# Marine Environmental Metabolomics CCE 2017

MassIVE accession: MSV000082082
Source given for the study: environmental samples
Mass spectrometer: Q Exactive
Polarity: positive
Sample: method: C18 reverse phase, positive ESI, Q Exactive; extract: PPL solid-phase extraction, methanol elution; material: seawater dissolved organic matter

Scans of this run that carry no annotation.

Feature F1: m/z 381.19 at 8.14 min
173.0962:79 201.0914:80 215.1067:88 229.1223:97 243.1024:80 243.1391:80 275.1267:77 289.1058:100 289.1420:86 303.1574:87

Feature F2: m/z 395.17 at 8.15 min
215.1074:21 229.1230:17 243.1015:22 257.1183:23 275.1282:21 285.1124:19 303.1238:19 317.1390:22 363.1448:21 395.1701:100

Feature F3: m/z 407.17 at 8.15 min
157.1016:11 171.1170:14 187.1121:10 199.1122:11 241.1235:12 269.1190:10 329.1442:11 329.1752:11 375.1426:11 407.1682:100

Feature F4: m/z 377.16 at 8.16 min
157.1020:12 211.1124:11 271.1327:12 285.1478:12 317.1381:12 317.1750:11 345.1396:11 345.1719:11 359.1858:16 377.1576:100

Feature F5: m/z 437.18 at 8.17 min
119.0854:9 229.1233:8 267.1025:8 271.1343:9 285.1133:9 299.1288:10 327.1605:11 377.1616:8 405.1509:11 437.1810:100

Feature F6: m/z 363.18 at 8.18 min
257.1539:31 271.1348:28 285.1486:52 299.1640:31 303.1593:39 317.1752:49 327.1589:27 331.1546:38 345.1701:44 363.1801:100

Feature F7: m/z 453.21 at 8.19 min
107.0857:12 213.1278:12 241.1231:14 255.1015:13 255.1384:12 301.1063:13 301.1427:12 315.1219:13 421.1419:15 453.2126:100

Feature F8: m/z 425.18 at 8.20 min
227.1078:72 255.1023:74 269.1163:71 273.1110:77 287.1266:90 301.1425:68 315.1215:92 333.1315:76 347.1481:71 393.1531:100

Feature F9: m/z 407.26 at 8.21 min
93.0700:62 95.0493:72 105.0701:67 119.0858:72 145.1015:100 157.1015:66 159.1171:65 171.1167:77 199.1118:80 375.1411:80

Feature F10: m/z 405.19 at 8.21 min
225.1280:16 267.1378:19 281.1541:16 285.1488:18 299.1639:16 313.1434:22 327.1597:22 373.1682:17 387.1802:28 405.1914:100

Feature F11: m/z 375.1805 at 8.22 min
119.0858:16 255.1372:17 269.1534:16 297.1487:26 315.1584:22 329.1741:19 343.1524:18 357.1698:20 357.2065:18 375.1798:100

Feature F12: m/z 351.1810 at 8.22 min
213.1276:48 217.1225:48 231.1028:45 245.1543:57 259.1333:45 273.1488:66 291.1235:44 319.1546:47 333.1697:53 351.1810:100

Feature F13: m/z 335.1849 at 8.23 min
215.1075:9 215.1435:10 247.0965:12 275.1283:12 285.1485:8 289.1796:10 303.1231:10 303.1585:70 317.1747:11 335.1841:100

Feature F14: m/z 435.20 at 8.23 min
133.1014:60 215.1068:56 227.1069:61 297.1480:86 325.1429:69 339.1598:62 357.1719:74 375.1828:54 403.1786:100 417.1893:59

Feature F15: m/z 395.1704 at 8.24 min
147.0806:21 215.1071:22 217.1226:20 243.1022:20 257.1171:20 285.1127:21 303.1230:20 317.1392:20 317.1759:24 395.1692:100

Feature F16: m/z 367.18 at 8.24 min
187.1123:92 201.0906:74 215.1068:87 229.1226:85 247.1334:67 257.1183:79 275.1282:83 289.1434:100 307.1540:70 317.1391:70

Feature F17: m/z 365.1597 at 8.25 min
171.1172:14 213.0915:14 241.1228:13 245.1177:16 273.1121:15 287.1273:18 287.1637:15 333.1328:15 347.1863:14 365.1577:100

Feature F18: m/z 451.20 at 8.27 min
145.1016:9 267.1382:10 281.1175:9 299.1279:12 313.1427:11 341.1390:12 373.1620:13 419.1691:14 447.3464:9 451.2061:100

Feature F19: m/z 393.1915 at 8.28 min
213.0916:47 227.1076:53 255.1386:56 283.1325:53 297.1478:56 301.1432:63 315.1593:81 333.1700:46 361.1677:58 393.1922:100

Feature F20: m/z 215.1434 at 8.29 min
95.0493:14 95.0857:24 119.0859:13 123.0806:28 145.1014:20 159.0803:18 173.0964:14 187.1480:12 197.1329:23 215.1437:100

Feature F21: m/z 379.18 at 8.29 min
157.1014:60 199.1114:71 213.1282:65 227.1074:70 241.1229:95 245.1179:68 259.1335:74 287.1282:69 301.1430:100 347.1490:74

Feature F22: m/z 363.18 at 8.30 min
157.1013:23 243.1383:28 257.1533:26 271.1333:23 285.1486:34 299.1642:21 303.1587:30 331.1552:25 345.1709:40 363.1800:100

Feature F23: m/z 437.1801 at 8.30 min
119.0861:9 239.1064:10 253.1231:9 257.1182:8 299.1281:11 327.1598:10 345.1342:10 377.1600:9 405.1485:13 437.1803:100

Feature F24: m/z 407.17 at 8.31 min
241.1233:13 269.1182:11 269.1540:10 287.1279:10 301.1427:10 315.1581:10 329.1382:10 329.1709:9 375.1407:13 407.1671:100

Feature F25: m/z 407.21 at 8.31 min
227.1065:85 241.1231:96 269.1536:92 297.1479:75 301.1432:82 311.1639:88 315.1220:75 329.1375:69 329.1751:100 375.1385:100

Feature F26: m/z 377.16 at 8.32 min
157.1016:11 243.1393:14 257.1180:15 257.1522:11 299.1640:17 317.1391:13 327.1595:13 345.1717:12 359.1856:15 377.1576:100

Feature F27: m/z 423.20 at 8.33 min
215.1077:69 225.1278:70 243.1393:69 271.1335:76 285.1129:82 285.1487:100 313.1422:95 345.1708:77 373.1661:70 391.1337:74

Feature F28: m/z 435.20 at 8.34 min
227.1070:82 255.1387:70 283.1326:74 297.1481:77 325.1435:85 343.1549:74 357.1703:100 375.1812:67 403.1797:97 417.1892:80

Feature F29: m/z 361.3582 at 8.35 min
81.0701:84 84.0810:10 95.0856:22 121.1013:10 137.1327:16 140.1436:27 157.1703:17 290.2841:12 344.3322:6 361.3584:100

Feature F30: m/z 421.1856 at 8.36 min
241.1236:11 255.1388:10 269.1194:10 283.1327:12 301.1428:9 329.1385:12 343.1549:12 361.1633:10 389.1575:13 421.1842:100
